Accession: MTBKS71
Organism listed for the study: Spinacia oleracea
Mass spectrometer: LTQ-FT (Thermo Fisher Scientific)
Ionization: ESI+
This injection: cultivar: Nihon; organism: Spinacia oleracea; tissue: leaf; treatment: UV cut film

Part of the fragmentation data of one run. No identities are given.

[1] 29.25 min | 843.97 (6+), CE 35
628.90 112
685.50 240
741.96 509
814.53 839
877.79 318
895.32 999
903.32 159
923.51 247
951.54 161
952.16 115
972.53 140
973.34 103
991.52 253
992.13 323
1029.48 97
1072.17 102
1085.57 769
1086.28 240

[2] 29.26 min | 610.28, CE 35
195.17 163
236.14 98
365.18 114
366.17 45
368.12 90
397.17 904
398.21 240
436.13 121
448.14 999
449.17 229
577.20 243
578.29 96

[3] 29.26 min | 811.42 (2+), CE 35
665.74 132
666.56 154
680.03 711
680.96 112
722.33 81
722.99 139
736.52 999
737.39 194
788.04 184
788.99 55
793.20 67
1065.40 100
1066.43 57
1164.44 173
1165.40 167
1166.39 63
1221.38 100
1222.42 90

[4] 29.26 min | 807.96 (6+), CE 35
676.32 55
685.35 139
741.99 258
759.93 792
767.36 95
788.16 61
840.61 279
846.81 226
847.67 74
899.88 95
903.30 162
904.03 97
919.00 341
919.78 72
957.01 55
987.33 55
1012.83 999
1120.51 221

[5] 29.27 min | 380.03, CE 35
309.99 88
311.10 383
311.96 999

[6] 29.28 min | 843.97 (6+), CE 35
676.89 122
685.33 268
733.27 145
742.03 542
814.47 900
878.03 232
895.33 999
903.56 363
910.77 129
951.69 205
972.88 320
991.58 410
992.27 330
1072.27 145
1085.49 731
1086.31 190
1123.15 134
1193.67 141

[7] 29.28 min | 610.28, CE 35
195.09 170
236.25 104
365.23 144
366.23 48
368.21 103
397.20 952
398.24 238
436.06 120
448.19 999
449.23 194
577.23 216
578.19 82

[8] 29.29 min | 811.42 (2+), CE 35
666.06 249
680.05 736
680.98 113
722.64 187
728.01 66
736.55 999
737.44 152
788.06 153
788.98 59
793.13 61
794.00 51
994.27 52
1065.40 82
1066.41 66
1164.41 193
1165.47 156
1221.49 104
1222.52 101

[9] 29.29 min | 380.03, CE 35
309.94 76
310.93 266
311.92 999

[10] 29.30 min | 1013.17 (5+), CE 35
628.81 41
676.51 48
685.29 73
732.87 63
741.87 190
895.06 82
1085.28 64
1085.97 52
1192.86 394
1193.52 999
1230.83 144
1268.62 46

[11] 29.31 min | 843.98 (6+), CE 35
685.32 211
732.99 148
741.95 384
790.72 138
814.40 796
877.77 256
895.14 870
903.50 220
910.43 87
923.50 101
951.68 110
972.84 232
987.59 156
991.38 149
992.00 396
1072.39 139
1085.52 999
1193.20 183

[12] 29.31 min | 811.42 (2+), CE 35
666.17 387
680.03 964
680.96 256
722.63 289
723.47 76
727.99 108
736.23 776
736.99 999
788.16 248
793.72 125
994.37 79
1065.44 105
1066.43 106
1164.46 260
1165.45 223
1166.44 77
1221.48 166
1222.45 139
